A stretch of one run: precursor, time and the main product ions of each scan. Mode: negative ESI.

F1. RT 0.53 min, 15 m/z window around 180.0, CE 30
1) [178.9]=4.9
2) [175.0]=7.3
3) [168.9]=5.7
4) [154.9]=14.0
5) [150.9]=3.7
6) [147.0]=100.0
7) [119.0]=55.3
8) [91.0]=3.1

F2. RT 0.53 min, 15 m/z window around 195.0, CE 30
1) [194.9]=100.0
2) [192.9]=12.9
3) [190.9]=16.4
4) [178.9]=21.8
5) [176.9]=34.4
6) [168.9]=23.6
7) [167.0]=13.2
8) [164.9]=73.5
9) [161.0]=15.0
10) [154.0]=8.6
11) [150.9]=10.7
12) [150.0]=14.3
13) [119.0]=41.1
14) [91.0]=27.6

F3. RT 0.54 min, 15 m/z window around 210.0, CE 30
1) [207.1]=4.4
2) [206.1]=37.3
3) [183.1]=3.6
4) [182.1]=33.1
5) [181.0]=17.7
6) [165.1]=10.2
7) [164.1]=100.0
8) [148.0]=4.2
9) [147.0]=35.6
10) [114.1]=44.4
11) [91.1]=12.8
12) [72.0]=4.8
13) [70.0]=11.2
14) [58.0]=29.7

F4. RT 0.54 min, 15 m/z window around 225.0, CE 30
1) [224.9]=10.2
2) [224.9]=5.0
3) [210.9]=8.0
4) [205.0]=10.9
5) [197.9]=5.3
6) [196.9]=100.0
7) [196.0]=7.8
8) [192.9]=20.7
9) [178.9]=32.7
10) [177.0]=6.2
11) [168.9]=6.4
12) [164.9]=11.3
13) [147.0]=10.6
14) [119.0]=16.9

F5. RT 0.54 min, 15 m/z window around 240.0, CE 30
1) [215.0]=14.8
2) [205.0]=12.7
3) [204.1]=10.8
4) [203.1]=88.9
5) [201.1]=8.9
6) [177.0]=8.6
7) [147.0]=8.7
8) [116.0]=32.2
9) [116.0]=24.9
10) [103.0]=8.5
11) [98.0]=26.7
12) [74.0]=100.0
13) [70.0]=17.5
14) [58.0]=27.0

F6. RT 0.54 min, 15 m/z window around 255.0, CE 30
1) [248.9]=23.6
2) [232.9]=43.6
3) [224.0]=31.9
4) [220.9]=63.1
5) [210.9]=27.5
6) [205.0]=19.7
7) [196.0]=24.4
8) [192.9]=27.4
9) [175.0]=43.5
10) [164.9]=15.7
11) [147.0]=100.0
12) [131.0]=30.8
13) [119.0]=62.4
14) [103.0]=36.9

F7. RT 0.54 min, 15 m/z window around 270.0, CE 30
1) [266.1]=7.8
2) [248.9]=26.5
3) [239.0]=6.1
4) [220.9]=14.1
5) [193.0]=3.1
6) [192.9]=12.2
7) [175.0]=60.2
8) [171.0]=16.6
9) [156.0]=4.8
10) [151.0]=4.4
11) [147.0]=100.0
12) [133.0]=3.2
13) [131.0]=3.2
14) [119.0]=37.1

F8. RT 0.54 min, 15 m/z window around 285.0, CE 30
1) [280.9]=17.0
2) [262.0]=25.9
3) [250.9]=8.8
4) [236.9]=12.1
5) [220.9]=11.2
6) [175.0]=76.1
7) [159.0]=21.1
8) [151.0]=56.1
9) [147.0]=100.0
10) [133.0]=8.8
11) [133.0]=12.7
12) [131.0]=51.3
13) [119.0]=23.7
14) [103.0]=13.9

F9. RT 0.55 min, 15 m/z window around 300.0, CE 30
1) [300.0]=4.4
2) [278.9]=7.6
3) [272.0]=9.4
4) [250.9]=4.2
5) [249.0]=4.5
6) [216.0]=8.1
7) [214.0]=3.4
8) [194.0]=4.2
9) [192.9]=3.6
10) [175.0]=70.4
11) [147.0]=100.0
12) [119.0]=17.6

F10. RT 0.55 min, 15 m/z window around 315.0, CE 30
1) [293.0]=43.7
2) [281.0]=29.9
3) [274.1]=44.6
4) [264.9]=31.9
5) [246.1]=61.1
6) [236.9]=83.2
7) [215.0]=49.2
8) [196.9]=30.7
9) [175.0]=30.1
10) [151.0]=43.8
11) [147.0]=70.6
12) [133.0]=100.0
13) [119.0]=32.9
14) [116.9]=33.6

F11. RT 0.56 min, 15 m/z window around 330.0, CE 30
1) [329.0]=32.3
2) [306.9]=23.0
3) [290.0]=100.0
4) [278.9]=29.3
5) [262.0]=37.3
6) [250.9]=18.0
7) [164.1]=27.1
8) [151.0]=36.2
9) [147.0]=22.1
10) [142.1]=53.7
11) [141.0]=20.6
12) [133.0]=45.1
13) [119.0]=16.3
14) [118.0]=22.4

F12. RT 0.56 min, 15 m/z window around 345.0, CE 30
1) [310.9]=31.2
2) [272.0]=30.8
3) [220.9]=35.4
4) [191.0]=35.3
5) [182.1]=45.0
6) [151.0]=81.0
7) [147.0]=42.0
8) [133.0]=100.0
9) [114.1]=58.1
10) [101.0]=32.0
11) [89.0]=40.5
12) [72.0]=58.9
13) [71.0]=49.0
14) [59.0]=52.6

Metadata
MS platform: Thermo Q Exactive Orbitrap
Study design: Affinity purification of His-tagged E. coli essential enzymes and transcription factors overexpressed in E. coli, followed by LC-MS of co-purified endogenous small molecule ligands. Each bait protein was pulled down from cells grown in terrific broth, with standard mixes run for compound identification.
Preparation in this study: His6-tagged bait purified on Ni-NTA magnetic beads, size-exclusion cleanup, ligands released in 80% methanol; C18 reversed-phase LC, Q Exactive Orbitrap, positive and negative full MS 50-1000 m/z at 70,000 resolution.
Sample: run type: standard; method: negative ion mode, C18 reversed phase; material: small molecule standard mixes; pulldowngroup: standards
Project: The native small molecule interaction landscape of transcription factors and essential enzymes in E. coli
